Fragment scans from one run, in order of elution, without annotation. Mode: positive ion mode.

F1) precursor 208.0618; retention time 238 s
mz,intensity
105.0321,41
111.1181,7
139.0059,7
151.1528,8
154.0676,7
165.0424,7
167.0716,15
168.0749,12
181.0795,7
182.0914,9
183.1416,9
184.1125,100
197.0556,19
208.0590,10

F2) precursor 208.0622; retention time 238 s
mz,intensity
84.9596,34
88.9874,13
115.0545,14
131.0027,14
146.9951,10
179.0208,12
184.1082,100
184.9942,15
185.1116,32
197.0039,17
197.0542,22
198.0161,19
199.0165,10
208.0602,32

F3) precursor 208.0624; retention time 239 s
mz,intensity
84.9589,24
100.0262,16
105.0243,16
131.0056,21
148.0833,14
149.0569,15
156.0763,15
157.0825,17
162.0126,16
176.0944,22
184.1108,100
193.9998,20
197.0547,16
204.1279,14

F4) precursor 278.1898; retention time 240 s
mz,intensity
91.0535,32
117.0677,19
155.0847,35
159.0091,12
178.0771,19
179.0875,22
191.0834,23
192.0940,17
203.0846,20
204.0500,14
205.0991,13
233.1363,28
234.1394,19
278.1883,100

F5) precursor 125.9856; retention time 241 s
mz,intensity
79.0343,12
84.9588,100
91.0226,10
105.0369,10
109.0257,10
119.9662,5

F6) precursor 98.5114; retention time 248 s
mz,intensity
87.0019,42
94.0281,20
96.0090,100
96.9965,17

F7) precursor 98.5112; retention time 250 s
mz,intensity
79.0178,16
85.0197,11
86.0071,26
87.0033,50
96.0096,100

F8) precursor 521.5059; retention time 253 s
mz,intensity
206.0344,23
212.0272,19
233.0319,17
239.0292,20
360.9689,26
395.4804,21
416.0851,23
416.7584,18
442.4774,42
451.4914,72
480.4863,21
480.9722,28
498.4922,100
507.4877,40

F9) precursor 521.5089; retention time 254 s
mz,intensity
132.9608,17
150.9658,18
165.0667,28
168.0042,19
175.9884,19
240.8939,19
247.9360,32
315.0127,17
345.0658,17
396.0007,18
442.4806,49
451.4924,100
488.4955,23
507.5018,27

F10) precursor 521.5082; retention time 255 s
mz,intensity
128.0119,17
226.0536,18
247.9374,29
250.9043,18
270.9374,18
364.9767,19
395.4806,56
395.9879,18
442.4840,69
451.4922,100
498.4917,25
503.1404,17
507.5011,73
507.9919,24

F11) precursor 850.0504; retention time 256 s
mz,intensity
227.9305,20
228.9108,24
233.0767,9
243.9454,9
263.9520,8
299.9244,10
300.9084,8
317.9402,8
319.9307,8
414.9295,12
563.9523,14
655.9753,15
808.0062,100
808.9976,28

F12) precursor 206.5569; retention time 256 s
mz,intensity
81.0329,25
87.0407,18
105.0342,36
120.0553,23
128.9509,11
148.0911,16
164.1168,25
170.0872,25
178.9978,18
182.0934,12
184.1142,100
185.1120,18
188.9849,18
204.0662,52

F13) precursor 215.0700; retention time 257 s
mz,intensity
84.9961,20
103.0055,13
121.0181,11
180.0796,6
182.0963,6
184.1125,100
185.1141,19
196.1117,6
200.0323,9
204.0643,43
212.1076,52
213.0592,8
213.1131,16
215.0694,17

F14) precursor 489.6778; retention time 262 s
mz,intensity
184.1126,32
212.1088,24
250.0578,10
252.0668,8
268.0962,87
269.1004,11
280.0636,17
298.0782,39
316.0847,39
333.1133,32
334.0978,18
342.1186,100
343.1170,10
489.6755,68

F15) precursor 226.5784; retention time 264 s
mz,intensity
84.9588,44
105.0358,71
109.0279,45
113.9604,39
145.0146,40
184.1161,50
200.0383,96
204.0697,56
206.0678,54
212.1027,100
212.9934,41
215.0660,86
217.0789,47
222.0358,45

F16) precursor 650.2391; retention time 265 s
mz,intensity
334.1055,17
335.1057,5
336.1203,100
337.1081,26
338.1156,8

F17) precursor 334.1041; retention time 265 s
mz,intensity
105.0341,27
139.0045,4
149.0591,100
150.0595,6
185.1210,4
189.9936,4
268.0985,6
334.1043,100

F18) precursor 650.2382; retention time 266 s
mz,intensity
334.1068,27
336.1216,100
337.1054,41
338.1066,6

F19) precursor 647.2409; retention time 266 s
mz,intensity
268.0976,5
334.1051,33
335.1041,6
336.1222,100
337.1061,21
337.1222,24

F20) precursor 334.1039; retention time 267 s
mz,intensity
79.0525,4
105.0334,34
131.0044,7
149.0596,100
150.0591,8
201.9852,4
214.0825,4
268.0947,7
334.1042,28

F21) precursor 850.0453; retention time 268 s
mz,intensity
154.9984,11
166.9576,14
225.9263,12
236.9661,15
245.9330,15
298.0643,12
299.9235,19
368.9098,13
375.0545,14
389.4763,13
669.1123,12
675.9542,12
808.0010,100
808.9943,24

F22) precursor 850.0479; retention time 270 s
mz,intensity
226.9180,7
228.9152,10
232.9200,6
245.9397,12
299.0117,7
357.9482,7
368.7494,6
408.0601,7
477.3298,6
675.9708,15
692.7343,7
807.9982,100
809.0168,15
850.0602,13

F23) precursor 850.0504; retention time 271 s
mz,intensity
212.9106,9
225.9283,15
227.9277,15
245.9379,16
249.8966,10
253.9579,8
296.0553,9
297.9384,10
563.9949,8
675.9737,23
676.9893,10
808.0009,100
809.0037,32
850.0398,9

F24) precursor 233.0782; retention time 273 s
mz,intensity
83.0835,10
95.0881,11
105.0725,11
124.0831,11
125.9880,11
136.9322,10
139.0005,16
163.0762,13
170.9493,14
190.0506,11
194.9842,10
197.0064,13
218.0694,20
233.0764,100

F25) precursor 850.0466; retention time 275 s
mz,intensity
182.0373,7
226.9076,7
228.9068,11
236.9605,13
245.9388,24
317.9416,12
468.8944,8
675.9874,12
771.5361,7
787.3003,7
808.0035,100
808.0987,10
808.9954,19
850.0386,8

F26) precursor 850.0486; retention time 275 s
mz,intensity
175.9883,6
214.9841,4
227.9261,16
228.9075,6
245.9350,5
362.9714,5
543.9630,5
577.3751,5
655.9808,5
675.9825,7
676.7933,5
808.0021,100
809.0105,10
850.0525,14

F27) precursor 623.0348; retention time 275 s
mz,intensity
125.9904,36
167.9376,23
212.9167,31
227.9260,45
228.9065,49
246.9189,25
267.9407,32
287.9468,24
289.9430,23
331.9559,32
393.9734,54
413.9745,40
540.0130,32
623.0351,100

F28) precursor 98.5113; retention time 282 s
mz,intensity
77.9967,13
79.0166,19
82.9908,8
87.0038,51
88.0206,15
88.9354,9
88.9528,9
96.0081,100

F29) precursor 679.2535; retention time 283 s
mz,intensity
139.0057,5
149.0590,4
160.9849,5
229.1389,4
327.0623,8
337.1061,42
338.1129,10
340.1212,6
365.1362,100
366.1396,11
390.8964,5
431.9467,4
497.4247,8
591.4261,5

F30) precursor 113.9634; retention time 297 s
mz,intensity
90.9458,40
98.5083,16
110.5172,24
113.9639,100

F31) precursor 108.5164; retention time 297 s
mz,intensity
81.9621,13
84.9604,11
86.0048,12
87.0039,100
88.0072,8
90.9485,9
96.0081,39
97.0193,11
99.0148,13
105.0139,11

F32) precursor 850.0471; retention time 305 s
mz,intensity
167.0368,8
212.9113,15
227.9297,11
245.9362,9
248.9180,15
359.9476,9
438.0855,8
471.9530,10
563.9700,11
672.0518,8
675.9801,26
808.0000,100
808.9843,16
850.0530,8

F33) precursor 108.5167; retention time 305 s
mz,intensity
76.0172,25
77.9973,10
82.9946,6
86.0067,35
87.0039,100
89.0005,20
96.0069,51

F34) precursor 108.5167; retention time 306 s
mz,intensity
76.9996,16
77.9977,26
87.0032,100
88.0054,15
96.0079,54
105.0155,11
105.9344,16

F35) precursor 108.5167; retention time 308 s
mz,intensity
77.9984,35
85.0238,13
86.0068,25
87.0035,100
90.9046,8
94.0165,11
95.0025,19
95.9859,7
96.0097,47

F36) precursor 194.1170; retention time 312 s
mz,intensity
77.0370,10
105.0340,9
107.0469,22
135.0428,15
136.0462,21
145.0187,10
152.9976,15
163.9488,13
194.1142,100

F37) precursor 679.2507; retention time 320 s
mz,intensity
99.0431,17
333.0479,19
337.1042,66
365.1389,100
366.1416,26
435.1681,15
436.0861,24
447.9935,29
453.8887,17
481.2666,16
548.6748,16
612.8402,17
622.8997,14
676.6193,15

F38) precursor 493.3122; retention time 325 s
mz,intensity
139.0754,3
149.0116,3
155.0653,3
161.0656,3
195.1291,3
197.0161,4
215.0145,3
215.0856,3
277.0041,3
284.8931,3
337.1215,3
420.1909,3
491.3702,3
493.3148,100

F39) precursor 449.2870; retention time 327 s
mz,intensity
127.0344,11
128.9855,7
160.9917,8
183.0652,7
184.0706,7
186.9390,8
219.1747,7
221.8296,6
359.2866,6
365.1451,6
398.0413,8
407.0601,14
410.1012,6
449.2918,100

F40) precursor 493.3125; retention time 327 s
mz,intensity
111.0396,12
131.9378,6
132.9888,8
136.9309,6
182.9850,7
192.9816,6
325.0847,7
328.9598,7
361.2034,6
381.2090,6
387.1649,6
445.1964,7
479.0475,10
493.3145,100

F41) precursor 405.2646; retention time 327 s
mz,intensity
115.0682,17
149.0589,24
160.9906,13
163.0756,17
193.0458,10
245.0385,14
252.9798,9
283.2594,10
307.0862,13
362.1908,10
376.0316,11
386.1464,11
403.2771,10
405.2647,100

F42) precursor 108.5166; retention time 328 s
mz,intensity
78.0005,27
87.0042,100
96.0112,26
97.9317,21
106.0059,21

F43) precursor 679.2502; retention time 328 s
mz,intensity
218.9875,8
226.0851,13
267.9012,8
269.1428,9
270.9932,11
299.0542,8
320.9832,11
337.1072,86
338.1043,15
354.9793,11
365.1382,100
463.0176,9
585.5327,10
595.7689,9

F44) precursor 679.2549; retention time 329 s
mz,intensity
105.0320,7
152.8898,6
175.0274,9
178.9805,7
209.1158,6
214.9722,6
248.9676,8
337.1073,54
365.1386,100
366.1443,18
366.6956,6
397.0494,8
467.7457,6
498.8370,7

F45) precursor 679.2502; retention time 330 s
mz,intensity
227.9407,17
294.9866,12
321.0043,9
337.0388,10
337.1048,66
364.7889,10
365.1355,100
366.1391,27
381.2593,9
406.2306,10
526.9723,9
601.2405,11
625.0442,15
657.0413,12

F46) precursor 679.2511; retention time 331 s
mz,intensity
113.9937,8
185.0443,10
298.7463,8
309.1308,8
329.0444,9
331.8288,9
337.1071,24
338.0815,9
338.1125,12
365.1311,100
366.1333,16
429.7636,10
443.7740,8
641.3390,8

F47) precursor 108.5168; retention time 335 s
mz,intensity
78.0000,30
82.9422,11
86.0047,12
87.0046,100
95.0317,12
96.0106,27
105.0124,8
106.0312,10

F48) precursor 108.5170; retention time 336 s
mz,intensity
77.9989,45
87.0030,79
91.9061,15
93.0188,20
96.0086,100
97.0288,14
98.0126,33
106.0122,12

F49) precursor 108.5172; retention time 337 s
mz,intensity
86.0045,21
87.0028,90
87.1052,6
90.9032,13
95.0300,17
96.0087,100
96.9971,10
97.0086,11
105.0125,30

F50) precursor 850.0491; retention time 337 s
mz,intensity
182.9703,9
215.1171,11
235.9762,9
254.9700,10
256.9556,8
335.9518,9
337.0789,8
359.9480,9
372.8670,10
431.9496,11
655.7618,10
808.0025,100
809.0139,19
850.0597,9

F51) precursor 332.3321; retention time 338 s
mz,intensity
87.0288,7
91.0552,14
99.0603,5
105.0322,16
135.0027,6
136.0627,11
147.0771,5
149.0596,100
150.0599,15
197.0109,6
218.0891,6
240.2744,6
306.0167,6
332.3309,47

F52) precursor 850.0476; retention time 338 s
mz,intensity
95.0124,8
186.9565,8
227.9171,9
245.9330,16
246.9184,11
297.9407,9
299.9272,12
563.9678,9
583.9750,9
655.9735,12
675.9921,27
677.6937,8
808.0021,100
809.0101,13

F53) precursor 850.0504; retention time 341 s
mz,intensity
134.0215,7
164.9580,6
228.9195,9
245.9358,7
289.0179,7
298.1312,7
299.9322,7
451.9534,11
543.9579,9
675.9690,6
694.9999,10
807.9955,100
809.0113,13
850.0430,8

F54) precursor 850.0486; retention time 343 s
mz,intensity
150.9770,7
154.9996,6
167.9369,6
220.8597,6
226.9123,8
299.9266,7
329.9796,6
563.9678,8
655.9927,10
675.9869,15
766.7479,8
808.0011,100
809.0040,11
850.0554,10

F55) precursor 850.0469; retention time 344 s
mz,intensity
155.9837,15
225.9256,10
227.9237,9
245.9305,18
258.9568,9
317.9416,10
374.6799,8
434.0464,10
482.0008,12
523.9559,14
675.9826,15
677.0071,10
808.0045,100
809.0046,31

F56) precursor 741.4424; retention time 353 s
mz,intensity
123.0722,5
148.8968,4
184.0725,5
209.1068,6
233.1912,5
271.1155,5
291.1069,4
400.0207,5
475.1479,5
588.2599,6
607.4113,5
737.4821,7
738.4948,7
741.4377,100

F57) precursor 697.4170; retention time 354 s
mz,intensity
97.0651,3
113.0834,4
157.1048,4
242.1102,3
248.8642,3
261.0677,3
359.2024,4
434.7911,3
453.8540,3
462.1487,3
463.2281,4
675.1047,5
694.4700,4
697.4128,100

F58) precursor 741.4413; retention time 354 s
mz,intensity
149.0351,7
179.0094,6
267.1245,6
274.9028,6
292.1197,6
306.9496,6
402.2340,7
500.9556,6
505.6590,6
650.5259,6
658.9216,7
680.1814,8
688.4496,6
741.4423,100

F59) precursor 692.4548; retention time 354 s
mz,intensity
132.9831,40
133.0867,48
149.0971,59
157.0822,41
161.0836,100
217.0203,43
230.9650,38
317.1092,66
338.9609,41
339.2269,44
410.9307,57
447.9326,41
514.5540,39
558.7771,40

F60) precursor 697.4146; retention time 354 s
mz,intensity
95.0493,6
168.9763,6
181.0848,7
184.0672,6
230.9120,6
243.1270,8
271.1238,5
365.1320,7
444.9955,5
602.4785,7
651.4388,7
693.4539,5
694.4579,6
697.4178,100

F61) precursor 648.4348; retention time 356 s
mz,intensity
123.0836,7
133.0830,8
233.1904,7
284.1724,6
330.9254,6
336.8324,6
337.1083,100
338.1076,19
339.1137,6
364.2379,6
420.0248,7
491.2918,6
631.3910,6
648.4291,46

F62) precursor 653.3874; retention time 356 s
mz,intensity
337.1046,100
338.1100,15
653.3828,62

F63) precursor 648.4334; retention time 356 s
mz,intensity
139.0090,8
221.1109,9
233.1973,9
271.1520,8
278.2115,8
337.1032,100
338.1056,13
365.1391,10
410.9749,7
454.3112,8
507.6170,7
558.6281,8
613.2057,9
648.4250,35

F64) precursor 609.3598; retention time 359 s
mz,intensity
93.0662,7
148.0829,7
157.0068,8
160.9894,10
195.1360,7
206.0113,9
229.1231,7
263.1592,17
272.1166,8
289.0291,7
316.8188,11
401.1377,7
607.3201,7
609.3599,100

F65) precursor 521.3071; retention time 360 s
mz,intensity
123.0795,6
206.9038,8
220.1243,6
228.9132,7
233.0717,7
272.9058,7
276.9156,7
292.9381,10
349.9856,7
395.6617,6
411.0452,6
451.8284,6
458.2720,6
521.3124,100

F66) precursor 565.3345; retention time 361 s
mz,intensity
149.0593,13
195.0018,8
200.1403,7
224.1120,7
234.8407,7
257.1367,7
271.1465,10
337.1093,11
386.9621,7
449.7702,9
457.8568,7
460.9276,7
512.7620,7
565.3398,100

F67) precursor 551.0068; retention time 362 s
mz,intensity
95.0095,23
115.9621,100
117.9573,40
119.9543,23
225.9649,23
227.9252,24
321.9229,30
337.0878,22
350.9767,25
480.9865,25
528.0035,24
528.9958,31
537.4919,46
538.0007,34

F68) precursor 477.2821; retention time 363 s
mz,intensity
139.9906,6
155.0291,6
156.9768,6
218.0993,6
255.0993,9
283.1622,8
365.1019,8
367.0157,6
376.0478,6
419.9848,10
447.0121,6
475.2678,6
475.3229,8
477.2795,100

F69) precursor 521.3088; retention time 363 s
mz,intensity
101.0695,8
105.0316,8
114.9184,8
123.0805,9
137.0937,11
147.0104,9
184.0677,10
189.9419,8
197.0123,16
451.4911,14
473.2272,12
498.4916,8
518.3701,14
521.3088,100

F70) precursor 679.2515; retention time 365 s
mz,intensity
120.0513,13
178.9929,13
235.0887,15
297.7779,13
334.0850,15
337.1006,54
365.0034,14
365.1346,100
367.1400,17
392.9341,14
399.0677,15
453.3536,15
579.1620,16
635.2966,14

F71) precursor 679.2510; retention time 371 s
mz,intensity
145.1049,7
166.8646,8
209.0332,6
242.9599,7
261.0997,6
326.9543,6
337.1070,46
338.1117,10
365.1369,100
366.1407,27
387.7108,7
433.0403,7
480.7633,9
655.6171,10

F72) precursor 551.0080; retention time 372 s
mz,intensity
95.0078,47
115.9624,100
117.9584,57
133.9760,29
157.0497,17
291.9526,16
338.1095,21
365.1423,18
418.2581,18
452.9713,26
480.9873,33
516.4999,21
527.9874,52
537.9977,25

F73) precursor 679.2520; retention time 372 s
mz,intensity
130.9999,14
142.0245,9
142.9655,10
151.0744,11
219.8888,11
296.8268,13
337.1076,59
341.7677,14
346.8428,9
365.1356,100
366.1354,10
382.9146,10
463.0702,11
611.7156,11

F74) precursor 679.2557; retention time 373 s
mz,intensity
81.0691,16
206.8586,16
223.0807,18
235.9753,21
254.8351,23
319.0442,19
337.1053,100
338.1198,20
365.1421,90
366.1351,25
388.4640,16
444.8223,18
453.9489,16
670.4569,17

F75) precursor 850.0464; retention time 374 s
mz,intensity
175.9841,6
190.9572,7
193.9939,5
245.9355,8
295.1493,5
307.0091,6
337.1075,5
411.9439,6
523.9485,5
675.9774,12
807.9979,100
809.0100,27
810.0108,6
850.0491,10

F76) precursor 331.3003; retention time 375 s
mz,intensity
91.0547,9
105.0339,15
148.9928,12
149.0586,100
150.0581,14
158.9235,12
159.9700,9
169.0822,11
175.0892,8
209.1228,9
238.8615,9
239.1198,17
271.0484,14
274.9583,10

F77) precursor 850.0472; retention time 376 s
mz,intensity
164.9543,19
207.9547,15
212.9146,27
227.9261,21
269.9360,11
299.9312,26
319.9281,12
330.9695,12
563.9666,13
637.0042,12
664.0720,12
675.9821,21
808.0090,100
809.0052,21

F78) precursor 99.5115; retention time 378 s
mz,intensity
78.9995,8
87.0032,9
87.0256,14
88.0023,63
89.0007,13
93.0016,10
94.0297,12
96.0072,16
97.0090,100
98.0035,19

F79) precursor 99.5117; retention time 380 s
mz,intensity
78.9986,12
79.9958,9
88.0045,76
94.0266,12
96.0073,28
97.0092,100
98.0068,11

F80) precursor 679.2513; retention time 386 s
mz,intensity
114.9863,9
125.0611,10
157.0179,10
235.1300,11
244.9243,10
279.2175,11
310.9292,9
337.1009,49
338.1018,22
365.1375,100
366.0647,10
366.1359,12
368.1477,9
464.0276,13

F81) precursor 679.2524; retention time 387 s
mz,intensity
103.0409,13
179.0074,16
239.8854,13
308.3387,13
313.8691,15
321.1904,13
337.0986,49
365.1354,100
366.1514,33
422.8161,13
424.9771,18
457.7126,14
637.5276,16
677.4374,17

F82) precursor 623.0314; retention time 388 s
mz,intensity
125.9926,39
225.9301,50
228.9104,39
243.9393,63
245.9385,67
246.9208,55
247.9347,61
267.9409,51
311.9521,48
393.9759,36
455.9906,39
476.0023,37
540.0148,85
623.0366,100

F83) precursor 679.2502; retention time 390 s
mz,intensity
82.9299,8
119.0129,9
121.0647,15
157.9362,15
165.0929,11
167.0228,8
184.0788,16
259.1303,9
288.9156,13
337.1089,43
364.9574,9
365.1346,100
366.1317,14
367.0992,8

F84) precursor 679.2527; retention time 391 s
mz,intensity
103.0142,11
169.0010,13
209.0904,12
267.0025,18
337.1038,53
338.1084,35
345.0684,11
365.0018,12
365.1375,100
366.1382,46
480.0914,12
594.7807,12
595.8062,12
677.4481,15

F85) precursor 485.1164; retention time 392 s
mz,intensity
105.0346,9
133.0692,15
161.9594,9
219.0467,8
225.0466,12
228.0504,8
231.0123,8
256.0877,8
283.0512,8
283.1766,10
294.9180,11
363.8188,8
434.9666,9
485.1167,100

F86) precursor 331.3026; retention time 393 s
mz,intensity
75.0225,18
105.0293,19
136.9026,21
149.0583,100
152.1488,19
168.8703,22
181.0559,26
195.1343,24
201.0710,14
204.0227,17
267.0445,15
276.9307,16
283.8514,15
295.1917,16

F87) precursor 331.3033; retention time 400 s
mz,intensity
75.0282,9
79.0172,4
97.1029,12
99.0613,12
105.0332,19
131.0940,13
149.0594,100
150.0644,8
169.9541,10
191.0246,9
200.8590,10
212.8843,7
304.8953,10
313.2899,8

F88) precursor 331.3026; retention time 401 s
mz,intensity
75.0260,16
101.0441,17
105.0285,19
123.0817,17
124.1194,20
127.9561,17
149.0585,100
179.0074,16
183.0630,20
197.1156,19
199.0922,15
205.0144,18
210.9077,20
291.7166,29

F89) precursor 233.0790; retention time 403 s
mz,intensity
105.0399,24
109.1020,10
109.9315,9
133.9997,16
151.9424,14
174.9748,22
175.9755,6
193.9620,20
194.9412,13
233.0785,100

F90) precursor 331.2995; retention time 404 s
mz,intensity
85.1009,17
91.0564,17
107.0426,23
109.0974,16
117.0800,13
149.0594,100
150.0667,15
163.0748,10
182.9327,16
207.8732,14
249.2296,14
255.1140,16
286.8580,14
314.2695,17

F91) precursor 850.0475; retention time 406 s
mz,intensity
149.9491,8
153.9903,11
181.0888,8
248.9162,15
319.9307,9
413.3733,8
432.9255,10
443.7198,8
543.9526,17
675.9763,18
695.4104,7
808.0013,100
809.0129,27
846.4568,14

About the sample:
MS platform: maXis
Preparation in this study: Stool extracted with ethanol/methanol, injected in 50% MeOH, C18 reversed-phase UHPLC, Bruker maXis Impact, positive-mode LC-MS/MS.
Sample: run type: pooled QC
Title: CMI - UVA Fecal Metabolomics 10.11.2018
Keywords: CMI, GNPS, Fecal, Metabolomics
